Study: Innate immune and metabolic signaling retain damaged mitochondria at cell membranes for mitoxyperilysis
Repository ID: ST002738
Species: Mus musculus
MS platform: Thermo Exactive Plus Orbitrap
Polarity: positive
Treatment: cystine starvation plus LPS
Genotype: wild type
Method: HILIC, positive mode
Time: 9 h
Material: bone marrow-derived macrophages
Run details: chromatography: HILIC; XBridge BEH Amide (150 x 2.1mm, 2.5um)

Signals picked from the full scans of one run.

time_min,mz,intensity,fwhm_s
16.19,184.1023,3.0e5,85
16.19,104.9643,2.9e5,34
16.19,513.1264,2.8e5,14
16.23,803.5190,6.1e5,27
16.23,764.0213,5.3e5,45
16.23,600.0173,5.2e5,29
16.23,526.9625,4.7e5,23
16.23,84.1234,2.6e5,14
16.30,850.0510,2.8e6,7
16.30,645.0458,1.9e6,15
16.30,816.5881,1.9e6,13
16.30,775.5860,1.7e6,13
16.30,727.5497,1.7e6,18
16.30,898.5902,9.4e5,13
16.30,281.0532,2.8e5,18
16.30,195.0989,2.7e5,76
16.34,652.0814,2.1e6,13
16.34,864.6245,1.5e6,11
16.34,734.5856,1.4e6,11
16.34,693.5837,1.2e6,13
16.34,633.0602,4.1e5,11
16.34,425.0274,2.4e5,9
16.38,748.6557,3.0e6,9
16.38,284.0685,3.0e6,9
16.38,837.6936,2.7e6,9
16.38,871.6601,2.6e6,9
16.38,477.2036,2.5e6,9
16.38,700.6194,2.4e6,11
16.38,584.1504,2.4e6,11
16.38,823.6240,2.4e6,11
16.38,714.6908,2.2e6,9
16.38,284.0657,1.9e6,11
16.38,454.1106,1.7e6,9
16.38,324.0952,1.6e6,13
16.38,433.0591,1.5e6,9
16.38,351.0560,1.3e6,9
16.38,611.5815,9.8e5,11
16.38,423.0304,9.6e5,13
16.38,885.7313,9.1e5,9
16.38,445.1942,8.6e5,9
16.38,279.0974,7.0e5,9
16.38,240.1025,6.4e5,9
16.38,341.0273,6.4e5,11
16.38,157.1333,6.2e5,9
16.38,505.0336,6.1e5,11
16.38,879.6947,6.1e5,9
16.38,293.0242,6.0e5,9
16.38,343.0243,3.1e5,9
16.41,536.1141,1.7e6,11
16.41,570.0794,1.2e6,9
16.41,366.0697,1.0e6,13
16.41,479.0123,6.4e5,13
16.41,282.1416,5.6e5,15
16.41,481.0129,5.2e5,13
16.41,211.1049,5.0e5,22
16.41,454.6118,4.1e5,9
16.41,183.0738,2.9e5,15
16.45,898.0892,2.1e6,7
16.45,850.5527,1.9e6,15
16.45,695.0771,1.3e6,18
16.45,604.0451,1.2e6,15
16.45,233.0866,6.0e5,15
16.45,263.1359,5.3e5,27
16.45,728.0502,4.9e5,16
16.45,604.5464,4.1e5,13
16.45,687.0481,3.7e5,15
16.45,251.0316,2.2e5,56
16.49,425.2134,1.6e6,191
16.49,268.8813,7.2e5,16
16.49,104.9637,4.4e5,18
16.49,397.0921,3.5e5,18
16.49,152.9481,2.7e5,9
16.53,572.9647,1.4e6,41
16.53,203.0523,4.7e5,9
16.53,269.0435,3.9e5,23
16.53,268.9492,3.7e5,21
16.53,544.4828,3.2e5,14
16.53,463.0700,2.4e5,7
16.53,157.9744,2.3e5,9
16.53,237.1455,2.3e5,18
16.56,219.0711,2.0e6,9
16.56,490.9622,1.6e6,75
16.56,246.9503,1.5e6,68
16.56,106.9963,1.0e6,149
16.56,629.0846,8.6e5,7
16.56,64.0158,7.7e5,99
16.56,795.0069,6.1e5,34
16.56,410.9562,5.9e5,39
16.56,105.0206,3.9e5,38
16.56,713.0039,3.9e5,18
16.56,90.6389,2.8e5,11
16.56,365.0161,2.4e5,11
16.56,305.1074,2.3e5,11
16.60,638.0099,2.9e6,158
16.60,500.9911,2.8e6,176
16.60,679.5123,1.8e6,43
16.60,301.0736,1.6e6,9
16.60,383.0765,1.5e6,9
16.60,736.9704,1.2e6,34
16.60,345.0997,9.7e5,9
